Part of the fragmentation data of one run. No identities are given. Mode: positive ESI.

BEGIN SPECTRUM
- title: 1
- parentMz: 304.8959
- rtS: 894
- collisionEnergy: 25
n	Mass	RelativeIntensity
1	90.978	999
2	236.907	66
3	258.253	23
4	259.170	28
END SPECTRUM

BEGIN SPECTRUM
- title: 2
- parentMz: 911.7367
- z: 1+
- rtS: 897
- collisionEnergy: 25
n	Mass	RelativeIntensity
1	335.222	64
2	454.434	34
3	458.390	30
4	567.411	43
5	599.507	42
6	629.475	73
7	655.494	100
8	781.605	110
9	795.643	41
10	823.646	834
11	893.723	290
12	911.731	999
END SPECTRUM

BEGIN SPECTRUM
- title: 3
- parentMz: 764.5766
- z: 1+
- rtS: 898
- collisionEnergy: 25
n	Mass	RelativeIntensity
1	96.093	32
2	102.129	999
3	144.885	35
4	197.205	25
5	230.118	30
6	537.632	29
7	623.504	54
8	732.573	30
END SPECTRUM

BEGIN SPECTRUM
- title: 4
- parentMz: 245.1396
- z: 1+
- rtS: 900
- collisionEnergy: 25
n	Mass	RelativeIntensity
1	83.086	184
2	97.102	441
3	107.086	167
4	109.102	134
5	125.097	834
6	135.082	122
7	135.118	135
8	147.118	130
9	153.092	126
10	171.103	155
11	189.113	999
12	203.129	192
13	227.129	200
14	245.139	927
END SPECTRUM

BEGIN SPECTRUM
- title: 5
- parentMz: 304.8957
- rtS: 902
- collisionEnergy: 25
n	Mass	RelativeIntensity
1	80.949	48
2	90.978	999
3	106.952	23
4	178.134	28
5	236.908	77
6	259.172	27
END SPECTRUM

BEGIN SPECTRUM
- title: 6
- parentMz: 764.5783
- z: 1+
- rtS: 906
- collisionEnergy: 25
n	Mass	RelativeIntensity
1	102.129	999
2	110.914	22
3	247.244	23
4	307.775	21
5	330.847	21
6	447.247	22
7	761.854	20
END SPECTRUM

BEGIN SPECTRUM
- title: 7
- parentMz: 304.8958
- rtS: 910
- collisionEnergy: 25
n	Mass	RelativeIntensity
1	80.949	42
2	90.978	999
3	236.908	101
END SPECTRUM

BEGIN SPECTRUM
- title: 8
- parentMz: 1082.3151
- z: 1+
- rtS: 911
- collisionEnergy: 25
n	Mass	RelativeIntensity
1	85.915	774
2	241.894	833
3	335.813	797
4	369.370	839
5	490.890	819
6	526.780	911
7	537.741	999
END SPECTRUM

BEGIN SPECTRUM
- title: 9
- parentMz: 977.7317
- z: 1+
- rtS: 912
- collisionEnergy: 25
n	Mass	RelativeIntensity
1	181.048	442
2	253.070	284
3	265.143	300
4	377.273	347
5	461.362	807
6	489.357	316
7	505.354	380
8	547.362	451
9	603.460	344
10	617.443	220
11	631.460	999
12	661.470	397
13	677.465	444
14	773.587	233
END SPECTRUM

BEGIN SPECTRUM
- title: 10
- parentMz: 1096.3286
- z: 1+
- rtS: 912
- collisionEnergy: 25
n	Mass	RelativeIntensity
1	75.231	780
2	98.258	999
3	229.822	766
4	242.447	637
5	301.554	832
6	615.082	664
7	752.381	747
END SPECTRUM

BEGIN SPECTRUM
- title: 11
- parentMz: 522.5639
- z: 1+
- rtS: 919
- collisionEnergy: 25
n	Mass	RelativeIntensity
1	226.844	6
2	226.867	8
3	270.281	6
4	522.563	999
END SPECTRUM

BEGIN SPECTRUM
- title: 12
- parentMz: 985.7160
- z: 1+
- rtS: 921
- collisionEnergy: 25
n	Mass	RelativeIntensity
1	88.113	30
2	165.130	7
3	291.233	65
4	329.252	7
5	331.225	25
6	333.758	6
7	347.259	45
8	354.720	5
9	373.000	5
10	471.994	6
11	507.714	6
12	655.498	19
13	677.479	237
14	985.714	999
END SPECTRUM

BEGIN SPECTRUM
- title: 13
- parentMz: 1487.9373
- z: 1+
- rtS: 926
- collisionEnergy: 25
n	Mass	RelativeIntensity
1	81.071	44
2	95.087	43
3	263.238	41
4	272.933	99
5	290.944	999
6	308.947	42
7	455.193	56
8	473.201	120
9	591.183	672
10	599.506	577
11	609.194	132
12	871.426	156
13	889.442	741
14	1487.936	117
END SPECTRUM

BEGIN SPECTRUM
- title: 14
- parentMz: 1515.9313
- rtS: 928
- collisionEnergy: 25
n	Mass	RelativeIntensity
1	81.071	34
2	278.944	52
3	461.204	60
4	597.199	184
5	599.508	155
6	600.514	47
7	619.182	135
8	797.476	63
9	877.443	70
10	899.422	999
11	917.432	37
12	1213.710	73
13	1235.692	123
14	1515.928	581
END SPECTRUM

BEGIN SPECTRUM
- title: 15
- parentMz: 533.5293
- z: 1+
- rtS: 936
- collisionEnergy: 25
n	Mass	RelativeIntensity
1	133.376	12
2	533.529	999
END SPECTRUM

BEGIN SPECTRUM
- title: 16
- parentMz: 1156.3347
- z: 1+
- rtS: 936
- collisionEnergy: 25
n	Mass	RelativeIntensity
1	119.967	999
2	229.759	812
3	268.753	985
4	281.086	798
5	407.242	868
6	522.364	944
7	1091.492	864
END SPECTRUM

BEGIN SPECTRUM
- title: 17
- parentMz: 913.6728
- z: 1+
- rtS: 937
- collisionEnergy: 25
n	Mass	RelativeIntensity
1	75.060	45
2	88.113	61
3	101.955	43
4	110.928	48
5	223.035	41
6	225.073	43
7	319.172	42
8	789.823	39
9	895.732	75
10	913.668	999
END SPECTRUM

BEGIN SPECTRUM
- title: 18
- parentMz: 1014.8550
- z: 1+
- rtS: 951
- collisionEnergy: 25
n	Mass	RelativeIntensity
1	88.077	32
2	88.113	999
END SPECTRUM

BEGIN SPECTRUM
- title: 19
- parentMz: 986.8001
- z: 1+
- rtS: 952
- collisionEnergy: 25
n	Mass	RelativeIntensity
1	88.113	999
2	155.074	285
3	901.707	420
END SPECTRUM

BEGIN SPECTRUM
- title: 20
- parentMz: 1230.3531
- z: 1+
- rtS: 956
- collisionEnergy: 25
n	Mass	RelativeIntensity
1	221.281	968
2	438.944	996
3	611.655	999
4	882.641	931
END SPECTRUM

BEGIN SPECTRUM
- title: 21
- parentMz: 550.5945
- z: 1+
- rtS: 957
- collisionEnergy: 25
n	Mass	RelativeIntensity
1	137.642	12
2	298.312	10
3	550.594	999
END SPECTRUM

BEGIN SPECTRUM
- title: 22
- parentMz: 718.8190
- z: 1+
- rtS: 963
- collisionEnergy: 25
n	Mass	RelativeIntensity
1	79.872	8
2	241.159	6
3	297.223	6
4	718.819	999
END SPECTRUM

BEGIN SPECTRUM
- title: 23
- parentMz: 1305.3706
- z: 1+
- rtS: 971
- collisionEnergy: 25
n	Mass	RelativeIntensity
1	147.818	716
2	152.034	819
3	267.042	802
4	479.553	744
5	658.139	693
6	720.055	999
END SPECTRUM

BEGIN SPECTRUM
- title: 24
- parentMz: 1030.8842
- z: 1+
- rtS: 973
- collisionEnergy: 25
n	Mass	RelativeIntensity
1	85.102	57
2	102.129	999
END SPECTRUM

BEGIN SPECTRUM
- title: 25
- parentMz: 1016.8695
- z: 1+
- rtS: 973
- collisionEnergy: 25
n	Mass	RelativeIntensity
1	88.077	37
2	88.113	999
END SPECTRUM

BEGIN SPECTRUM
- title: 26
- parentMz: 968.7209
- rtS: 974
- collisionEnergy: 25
n	Mass	RelativeIntensity
1	88.113	999
2	89.116	124
3	900.727	28
4	968.723	683
END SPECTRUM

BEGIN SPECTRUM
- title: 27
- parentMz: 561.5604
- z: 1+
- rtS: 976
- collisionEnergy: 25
n	Mass	RelativeIntensity
1	81.071	6
2	95.086	7
3	140.383	13
4	561.561	999
END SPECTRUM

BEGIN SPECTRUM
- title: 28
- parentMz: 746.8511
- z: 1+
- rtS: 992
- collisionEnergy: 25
n	Mass	RelativeIntensity
1	82.981	32
2	82.987	8
3	133.086	7
4	746.851	999
END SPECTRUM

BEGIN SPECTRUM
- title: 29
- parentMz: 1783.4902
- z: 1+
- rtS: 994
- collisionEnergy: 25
n	Mass	RelativeIntensity
1	103.079	27
2	351.231	35
3	577.521	34
4	599.505	71
5	645.489	50
6	671.504	66
7	877.729	353
8	878.732	40
9	901.731	125
10	902.734	28
11	903.743	70
12	927.745	999
13	928.748	120
14	953.759	29
END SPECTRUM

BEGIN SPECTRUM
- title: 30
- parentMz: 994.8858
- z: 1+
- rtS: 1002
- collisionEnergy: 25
n	Mass	RelativeIntensity
1	88.113	999
END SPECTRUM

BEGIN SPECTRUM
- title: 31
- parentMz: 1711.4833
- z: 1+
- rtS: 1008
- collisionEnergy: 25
n	Mass	RelativeIntensity
1	94.856	24
2	97.746	37
3	575.506	55
4	577.521	26
5	597.488	105
6	599.503	43
7	601.522	29
8	623.504	59
9	853.728	670
10	854.732	138
11	879.743	999
12	880.747	222
13	905.760	57
END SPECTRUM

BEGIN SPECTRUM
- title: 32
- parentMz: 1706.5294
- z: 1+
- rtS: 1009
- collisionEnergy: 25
n	Mass	RelativeIntensity
1	81.071	49
2	95.086	63
3	109.102	46
4	239.238	41
5	263.238	57
6	549.489	50
7	551.505	235
8	552.509	34
9	575.505	999
10	576.509	151
11	577.521	405
12	578.524	59
13	601.522	446
14	602.525	74
END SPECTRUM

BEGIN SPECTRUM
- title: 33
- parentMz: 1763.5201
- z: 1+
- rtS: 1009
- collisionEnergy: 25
n	Mass	RelativeIntensity
1	97.746	24
2	100.637	34
3	575.506	21
4	597.489	36
5	599.504	30
6	601.522	65
7	603.537	24
8	623.504	135
9	625.520	44
10	879.744	748
11	880.748	170
12	905.759	999
13	906.764	219
END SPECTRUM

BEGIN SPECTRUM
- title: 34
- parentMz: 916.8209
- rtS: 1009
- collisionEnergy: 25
n	Mass	RelativeIntensity
1	88.113	754
2	110.926	543
3	144.883	513
4	238.884	352
5	245.771	382
6	264.266	429
7	338.799	456
8	348.207	426
9	459.024	397
10	575.506	658
11	576.511	999
END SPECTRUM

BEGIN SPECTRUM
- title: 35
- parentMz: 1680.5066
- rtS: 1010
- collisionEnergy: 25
n	Mass	RelativeIntensity
1	81.071	51
2	95.087	56
3	109.102	46
4	239.239	46
5	263.239	45
6	301.544	104
7	549.488	116
8	551.506	403
9	552.507	47
10	575.506	999
11	576.511	114
12	577.522	171
13	601.521	152
14	603.537	52
END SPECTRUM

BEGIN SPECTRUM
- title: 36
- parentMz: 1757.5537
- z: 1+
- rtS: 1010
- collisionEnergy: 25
n	Mass	RelativeIntensity
1	81.071	43
2	83.086	39
3	95.087	50
4	98.256	40
5	109.102	41
6	263.240	47
7	301.546	127
8	575.505	347
9	577.523	317
10	599.503	71
11	601.522	999
12	601.633	52
13	603.539	371
14	627.538	63
END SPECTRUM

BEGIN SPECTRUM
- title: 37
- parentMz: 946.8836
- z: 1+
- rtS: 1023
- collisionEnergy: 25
n	Mass	RelativeIntensity
1	88.113	999
END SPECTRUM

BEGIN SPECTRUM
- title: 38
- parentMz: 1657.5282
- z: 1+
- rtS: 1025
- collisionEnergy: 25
n	Mass	RelativeIntensity
1	81.071	33
2	83.086	29
3	85.102	23
4	95.086	52
5	97.102	21
6	109.102	35
7	123.118	22
8	239.238	68
9	265.254	22
10	551.505	999
11	552.509	148
12	577.521	679
13	578.525	108
14	579.537	41
END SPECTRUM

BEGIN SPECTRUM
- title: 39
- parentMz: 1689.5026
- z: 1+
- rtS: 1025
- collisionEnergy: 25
n	Mass	RelativeIntensity
1	97.970	32
2	551.506	46
3	573.487	64
4	577.521	69
5	599.504	108
6	603.538	29
7	625.520	50
8	829.729	373
9	830.732	90
10	855.744	419
11	856.748	101
12	881.759	999
13	882.763	256
END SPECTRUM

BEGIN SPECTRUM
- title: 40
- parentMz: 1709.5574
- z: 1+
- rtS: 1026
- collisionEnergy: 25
n	Mass	RelativeIntensity
1	95.086	73
2	109.102	55
3	239.238	54
4	265.253	75
5	551.505	421
6	552.509	68
7	575.506	83
8	577.521	999
9	578.525	162
10	579.537	53
11	603.537	702
12	604.540	126
13	605.553	77
14	629.553	53
END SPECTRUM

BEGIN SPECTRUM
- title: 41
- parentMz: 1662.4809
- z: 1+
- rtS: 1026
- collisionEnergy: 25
n	Mass	RelativeIntensity
1	92.189	20
2	95.080	35
3	551.506	94
4	552.509	61
5	553.512	44
6	573.487	91
7	577.522	61
8	578.525	39
9	579.529	38
10	599.504	77
11	829.729	585
12	855.744	999
END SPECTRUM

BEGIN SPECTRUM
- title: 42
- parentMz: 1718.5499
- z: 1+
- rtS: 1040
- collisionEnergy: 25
n	Mass	RelativeIntensity
1	98.194	31
2	551.506	21
3	573.487	28
4	577.521	26
5	579.537	67
6	599.504	46
7	601.520	93
8	605.553	31
9	627.536	52
10	857.760	608
11	858.764	88
12	883.775	999
13	884.779	153
END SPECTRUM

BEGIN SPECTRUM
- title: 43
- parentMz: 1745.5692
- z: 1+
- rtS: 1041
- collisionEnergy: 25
n	Mass	RelativeIntensity
1	98.194	35
2	577.521	27
3	579.536	42
4	599.504	44
5	601.519	43
6	605.553	36
7	627.536	60
8	857.761	87
9	883.776	999
10	884.779	181
11	909.792	229
12	910.794	47
END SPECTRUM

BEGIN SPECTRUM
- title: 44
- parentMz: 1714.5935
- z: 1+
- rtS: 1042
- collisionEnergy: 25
n	Mass	RelativeIntensity
1	81.071	29
2	83.086	25
3	95.086	42
4	97.102	28
5	109.102	31
6	239.238	44
7	551.506	318
8	552.510	25
9	577.521	402
10	578.525	37
11	579.537	999
12	580.541	92
13	605.553	461
14	606.556	41
END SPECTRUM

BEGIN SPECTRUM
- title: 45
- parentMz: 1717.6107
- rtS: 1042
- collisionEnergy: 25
n	Mass	RelativeIntensity
1	95.086	90
2	551.506	232
3	552.509	300
4	553.512	149
5	577.522	267
6	578.525	383
7	579.535	875
8	580.540	999
9	581.544	528
10	582.547	110
11	605.553	284
12	606.557	441
13	607.560	277
14	608.563	73
END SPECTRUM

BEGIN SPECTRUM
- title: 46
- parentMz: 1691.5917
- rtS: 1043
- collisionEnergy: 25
n	Mass	RelativeIntensity
1	81.071	44
2	83.086	45
3	85.102	41
4	95.086	73
5	109.102	52
6	239.238	68
7	551.506	370
8	552.509	524
9	553.512	290
10	554.515	62
11	579.537	659
12	580.540	999
13	581.543	587
14	582.546	137
END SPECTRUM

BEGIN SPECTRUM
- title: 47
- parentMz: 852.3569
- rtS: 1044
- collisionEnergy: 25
n	Mass	RelativeIntensity
1	295.340	570
2	327.890	510
3	369.777	499
4	578.522	999
END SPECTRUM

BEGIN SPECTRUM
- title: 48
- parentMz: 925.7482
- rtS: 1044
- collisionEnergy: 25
n	Mass	RelativeIntensity
1	88.113	560
2	89.116	116
3	551.505	34
4	573.488	42
5	579.536	60
6	601.519	90
7	857.760	999
END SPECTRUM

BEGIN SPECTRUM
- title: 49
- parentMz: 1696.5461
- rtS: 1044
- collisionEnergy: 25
n	Mass	RelativeIntensity
1	95.415	34
2	95.527	35
3	552.510	33
4	574.492	50
5	579.537	41
6	580.540	62
7	581.544	40
8	601.519	57
9	602.523	90
10	603.525	52
11	857.760	342
12	858.764	967
13	859.767	999
14	860.770	401
END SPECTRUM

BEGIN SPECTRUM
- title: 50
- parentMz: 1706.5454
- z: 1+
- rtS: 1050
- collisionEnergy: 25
n	Mass	RelativeIntensity
1	96.861	34
2	573.489	51
3	579.539	70
4	587.504	38
5	601.518	100
6	615.536	36
7	855.743	209
8	856.747	212
9	857.760	914
10	869.782	35
11	871.776	999
12	872.780	150
13	897.783	40
14	898.789	38
END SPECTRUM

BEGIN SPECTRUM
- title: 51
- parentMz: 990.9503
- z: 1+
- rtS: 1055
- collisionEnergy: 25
n	Mass	RelativeIntensity
1	85.102	29
2	102.129	999
3	127.073	25
END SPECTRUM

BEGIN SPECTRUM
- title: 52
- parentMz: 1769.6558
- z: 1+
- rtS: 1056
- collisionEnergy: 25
n	Mass	RelativeIntensity
1	81.071	46
2	83.087	38
3	85.102	37
4	95.086	69
5	97.102	48
6	109.102	49
7	267.269	56
8	579.537	761
9	580.541	76
10	605.553	999
11	606.556	115
12	607.568	969
13	608.573	102
14	633.585	54
END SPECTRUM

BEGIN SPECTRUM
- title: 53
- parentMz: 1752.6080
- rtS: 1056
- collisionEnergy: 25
n	Mass	RelativeIntensity
1	98.530	36
2	98.641	37
3	579.537	46
4	580.540	61
5	601.519	63
6	602.522	91
7	603.526	50
8	608.573	36
9	629.552	35
10	630.554	53
11	885.791	351
12	886.794	970
13	887.797	999
14	888.800	384
END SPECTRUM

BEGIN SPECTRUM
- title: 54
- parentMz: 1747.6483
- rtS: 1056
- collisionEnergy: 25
n	Mass	RelativeIntensity
1	81.071	53
2	85.102	54
3	95.086	79
4	97.102	51
5	109.102	55
6	267.269	52
7	579.537	684
8	580.540	999
9	581.543	528
10	582.547	113
11	607.568	371
12	608.572	574
13	609.575	330
14	610.578	70
END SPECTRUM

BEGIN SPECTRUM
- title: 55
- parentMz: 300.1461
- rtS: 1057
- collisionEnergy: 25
n	Mass	RelativeIntensity
1	75.034	10
2	75.039	10
3	89.061	9
4	97.102	7
5	106.066	6
6	133.086	13
7	257.174	5
8	265.181	8
9	265.217	9
10	283.175	13
11	283.230	6
12	300.146	999
END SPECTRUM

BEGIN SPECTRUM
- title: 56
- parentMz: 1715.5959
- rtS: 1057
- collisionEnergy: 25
n	Mass	RelativeIntensity
1	81.071	40
2	83.086	42
3	85.102	33
4	95.086	47
5	239.238	38
6	301.553	38
7	551.505	317
8	552.507	48
9	577.521	161
10	578.526	85
11	579.538	999
12	580.539	59
13	607.570	329
14	608.570	54
END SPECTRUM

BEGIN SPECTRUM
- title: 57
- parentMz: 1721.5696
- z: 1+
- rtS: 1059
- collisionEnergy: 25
n	Mass	RelativeIntensity
1	95.304	35
2	98.418	36
3	573.486	42
4	579.537	102
5	601.520	157
6	607.569	26
7	629.551	51
8	855.742	39
9	856.746	66
10	857.759	966
11	858.763	165
12	885.791	999
13	886.794	211
14	887.800	25
END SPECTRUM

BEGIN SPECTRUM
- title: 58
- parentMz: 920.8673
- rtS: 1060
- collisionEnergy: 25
n	Mass	RelativeIntensity
1	81.071	124
2	83.086	84
3	88.113	113
4	95.086	180
5	97.102	115
6	109.102	116
7	577.522	194
8	593.552	171
9	605.553	423
10	607.569	242
11	619.569	999
12	621.585	656
13	633.584	194
14	647.602	355
END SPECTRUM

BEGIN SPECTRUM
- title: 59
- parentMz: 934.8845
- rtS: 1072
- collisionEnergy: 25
n	Mass	RelativeIntensity
1	85.102	139
2	102.129	999
3	123.117	65
4	168.034	69
5	168.154	75
6	383.235	64
7	450.714	62
8	577.518	80
9	605.550	169
10	607.568	277
11	633.585	854
12	635.601	268
13	661.611	222
14	663.632	86
END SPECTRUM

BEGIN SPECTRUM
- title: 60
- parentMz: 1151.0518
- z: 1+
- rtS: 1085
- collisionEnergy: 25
n	Mass	RelativeIntensity
1	102.129	999
END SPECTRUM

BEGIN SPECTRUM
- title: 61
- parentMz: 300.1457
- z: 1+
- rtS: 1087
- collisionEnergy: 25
n	Mass	RelativeIntensity
1	75.034	14
2	75.038	11
3	81.071	8
4	97.102	8
5	106.065	8
6	109.102	9
7	133.086	16
8	185.932	8
9	265.182	10
10	265.216	11
11	283.177	11
12	291.897	9
13	300.145	999
END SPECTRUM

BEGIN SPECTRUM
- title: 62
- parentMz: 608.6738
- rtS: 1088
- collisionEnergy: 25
n	Mass	RelativeIntensity
1	81.071	20
2	85.102	22
3	95.086	22
4	97.102	24
5	268.301	49
6	282.317	999
7	296.332	30
8	496.271	57
9	520.584	388
10	538.596	59
11	552.338	25
12	608.671	611
END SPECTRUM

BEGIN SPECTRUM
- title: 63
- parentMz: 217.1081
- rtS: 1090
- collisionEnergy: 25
n	Mass	RelativeIntensity
1	80.949	198
2	83.050	59
3	89.060	64
4	90.977	56
5	101.060	74
6	111.045	334
7	129.055	131
8	143.071	175
9	155.071	587
10	161.081	57
11	161.133	49
12	173.082	725
13	199.097	73
14	217.107	999
END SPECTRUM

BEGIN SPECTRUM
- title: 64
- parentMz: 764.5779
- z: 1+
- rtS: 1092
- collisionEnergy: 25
n	Mass	RelativeIntensity
1	102.129	999
2	113.859	21
3	623.497	27
END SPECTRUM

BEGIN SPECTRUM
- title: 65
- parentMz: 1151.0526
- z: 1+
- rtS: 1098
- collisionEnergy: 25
n	Mass	RelativeIntensity
1	102.129	999
2	110.917	36
3	243.239	25
4	461.682	31
5	602.418	28
6	696.115	31
END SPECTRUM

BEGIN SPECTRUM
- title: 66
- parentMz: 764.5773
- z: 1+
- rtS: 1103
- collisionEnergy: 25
n	Mass	RelativeIntensity
1	102.129	999
2	447.027	21
3	623.502	24
END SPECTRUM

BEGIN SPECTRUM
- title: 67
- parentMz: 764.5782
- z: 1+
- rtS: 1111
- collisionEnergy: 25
n	Mass	RelativeIntensity
1	102.129	999
2	623.498	23
END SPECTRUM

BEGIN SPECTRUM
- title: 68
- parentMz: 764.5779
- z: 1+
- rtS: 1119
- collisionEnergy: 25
n	Mass	RelativeIntensity
1	102.129	999
2	301.539	67
END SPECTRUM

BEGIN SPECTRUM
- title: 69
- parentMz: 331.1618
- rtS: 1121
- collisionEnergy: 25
n	Mass	RelativeIntensity
1	85.102	24
2	95.086	46
3	98.985	44
4	102.129	999
5	109.102	24
6	278.226	21
7	313.275	44
END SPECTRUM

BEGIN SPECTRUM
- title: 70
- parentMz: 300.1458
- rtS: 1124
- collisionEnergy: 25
n	Mass	RelativeIntensity
1	75.034	12
2	75.038	8
3	83.086	8
4	89.060	18
5	97.102	10
6	133.086	11
7	229.980	12
8	253.783	8
9	265.182	14
10	265.217	13
11	282.135	10
12	283.122	13
13	283.172	16
14	300.146	999
END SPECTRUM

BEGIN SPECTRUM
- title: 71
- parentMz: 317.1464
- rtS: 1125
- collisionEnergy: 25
n	Mass	RelativeIntensity
1	88.113	189
2	102.129	999
3	273.785	29
4	292.890	28
END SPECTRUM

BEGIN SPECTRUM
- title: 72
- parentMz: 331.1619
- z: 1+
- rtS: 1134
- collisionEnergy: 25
n	Mass	RelativeIntensity
1	81.071	29
2	85.102	33
3	94.050	23
4	95.086	32
5	96.045	20
6	97.102	24
7	98.985	38
8	102.129	999
9	125.097	23
10	295.141	25
11	313.273	46
END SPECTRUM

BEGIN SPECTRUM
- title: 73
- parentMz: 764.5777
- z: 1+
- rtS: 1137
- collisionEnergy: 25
n	Mass	RelativeIntensity
1	102.129	999
2	623.504	21
END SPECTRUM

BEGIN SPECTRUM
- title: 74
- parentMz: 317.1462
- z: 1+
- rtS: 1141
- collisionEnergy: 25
n	Mass	RelativeIntensity
1	88.113	192
2	102.129	999
3	151.097	31
4	270.705	28
END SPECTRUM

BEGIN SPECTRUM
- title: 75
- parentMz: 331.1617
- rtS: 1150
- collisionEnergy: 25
n	Mass	RelativeIntensity
1	81.071	39
2	83.086	33
3	95.086	33
4	98.985	55
5	102.129	999
6	109.102	21
7	247.243	26
8	313.182	23
9	313.275	45
END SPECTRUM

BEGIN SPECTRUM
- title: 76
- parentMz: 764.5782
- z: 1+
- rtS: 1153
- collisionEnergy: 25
n	Mass	RelativeIntensity
1	102.129	999
2	623.504	24
END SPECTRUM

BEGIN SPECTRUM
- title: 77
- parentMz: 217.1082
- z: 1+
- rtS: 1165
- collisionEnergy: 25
n	Mass	RelativeIntensity
1	80.949	142
2	89.060	70
3	101.060	73
4	107.086	50
5	111.045	345
6	129.055	127
7	133.102	64
8	143.071	230
9	155.071	712
10	161.082	53
11	161.133	52
12	173.082	714
13	199.097	104
14	217.107	999
END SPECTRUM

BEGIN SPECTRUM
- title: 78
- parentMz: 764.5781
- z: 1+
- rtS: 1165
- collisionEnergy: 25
n	Mass	RelativeIntensity
1	102.129	999
END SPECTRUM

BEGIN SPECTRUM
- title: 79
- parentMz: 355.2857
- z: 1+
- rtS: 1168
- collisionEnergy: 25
n	Mass	RelativeIntensity
1	81.071	280
2	83.087	253
3	95.086	326
4	97.102	202
5	109.102	292
6	111.117	113
7	123.118	172
8	155.144	105
9	245.228	183
10	263.238	225
11	266.845	113
12	299.259	129
13	310.285	96
14	355.285	999
END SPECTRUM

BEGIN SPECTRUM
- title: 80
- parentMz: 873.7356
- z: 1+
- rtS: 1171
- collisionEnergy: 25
n	Mass	RelativeIntensity
1	81.071	300
2	406.369	383
3	478.100	390
4	576.506	999
5	599.503	527
6	829.525	442
END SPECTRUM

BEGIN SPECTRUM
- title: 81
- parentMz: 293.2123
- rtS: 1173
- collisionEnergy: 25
n	Mass	RelativeIntensity
1	81.071	128
2	93.070	69
3	95.087	97
4	107.087	72
5	109.102	80
6	149.097	117
7	151.113	74
8	163.112	74
9	229.198	91
10	247.207	147
11	257.191	102
12	275.203	519
13	275.235	71
14	293.211	999
END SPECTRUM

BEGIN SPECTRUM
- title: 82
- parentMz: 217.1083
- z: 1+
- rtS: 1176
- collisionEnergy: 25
n	Mass	RelativeIntensity
1	80.949	158
2	83.050	59
3	97.066	46
4	101.060	72
5	111.045	383
6	129.056	166
7	133.101	52
8	143.071	208
9	147.117	55
10	155.071	762
11	161.133	48
12	173.082	768
13	199.097	106
14	217.107	999
END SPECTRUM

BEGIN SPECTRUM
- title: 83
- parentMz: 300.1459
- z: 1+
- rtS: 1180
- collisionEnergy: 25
n	Mass	RelativeIntensity
1	75.035	12
2	75.039	10
3	80.949	10
4	89.061	17
5	95.087	9
6	106.066	8
7	133.086	15
8	144.868	9
9	264.241	9
10	265.182	10
11	265.218	12
12	283.121	9
13	283.179	11
14	300.146	999
END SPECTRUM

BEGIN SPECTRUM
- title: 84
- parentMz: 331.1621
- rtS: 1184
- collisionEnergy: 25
n	Mass	RelativeIntensity
1	81.071	26
2	95.086	27
3	97.102	26
4	98.985	47
5	102.129	999
6	109.102	22
7	226.790	67
8	313.277	53
END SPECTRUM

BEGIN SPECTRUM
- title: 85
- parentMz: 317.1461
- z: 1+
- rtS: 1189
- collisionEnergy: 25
n	Mass	RelativeIntensity
1	88.113	173
2	102.129	999
3	296.282	27
END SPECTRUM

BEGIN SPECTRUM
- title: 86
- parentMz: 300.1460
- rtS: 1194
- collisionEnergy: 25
n	Mass	RelativeIntensity
1	75.034	12
2	80.949	15
3	83.086	11
4	89.060	16
5	102.034	8
6	106.066	10
7	133.086	14
8	265.216	10
9	283.179	11
10	300.146	999
END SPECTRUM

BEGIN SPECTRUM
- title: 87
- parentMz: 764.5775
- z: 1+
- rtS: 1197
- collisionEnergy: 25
n	Mass	RelativeIntensity
1	102.129	999
2	623.497	20
END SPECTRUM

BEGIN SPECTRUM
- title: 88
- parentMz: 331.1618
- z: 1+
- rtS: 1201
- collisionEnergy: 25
n	Mass	RelativeIntensity
1	95.086	37
2	97.971	21
3	98.985	36
4	102.129	999
5	289.134	21
6	313.275	52
END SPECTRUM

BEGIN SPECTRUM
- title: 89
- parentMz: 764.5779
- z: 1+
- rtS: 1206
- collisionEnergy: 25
n	Mass	RelativeIntensity
1	87.646	22
2	102.129	999
3	575.614	27
4	623.503	26
END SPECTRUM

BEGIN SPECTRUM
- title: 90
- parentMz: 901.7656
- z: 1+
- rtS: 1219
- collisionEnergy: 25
n	Mass	RelativeIntensity
1	225.934	63
2	277.890	62
3	601.520	374
4	602.527	444
5	603.533	144
6	604.539	258
7	901.759	999
END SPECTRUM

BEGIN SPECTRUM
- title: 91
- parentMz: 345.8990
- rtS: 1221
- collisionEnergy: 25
n	Mass	RelativeIntensity
1	90.978	999
2	158.965	62
3	229.087	33
4	277.911	110
5	327.253	23
END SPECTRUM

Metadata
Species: Mus musculus
Mass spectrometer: Thermo Q Exactive Plus Orbitrap
Study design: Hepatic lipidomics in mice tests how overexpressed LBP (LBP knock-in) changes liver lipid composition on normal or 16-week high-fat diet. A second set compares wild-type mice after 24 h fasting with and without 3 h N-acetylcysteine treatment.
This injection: method: positive mode, reversed phase C18; treatment: normal diet; genotype: LBP overexpression knock-in (LBP KI/KI); time: 16 weeks; material: liver
Title: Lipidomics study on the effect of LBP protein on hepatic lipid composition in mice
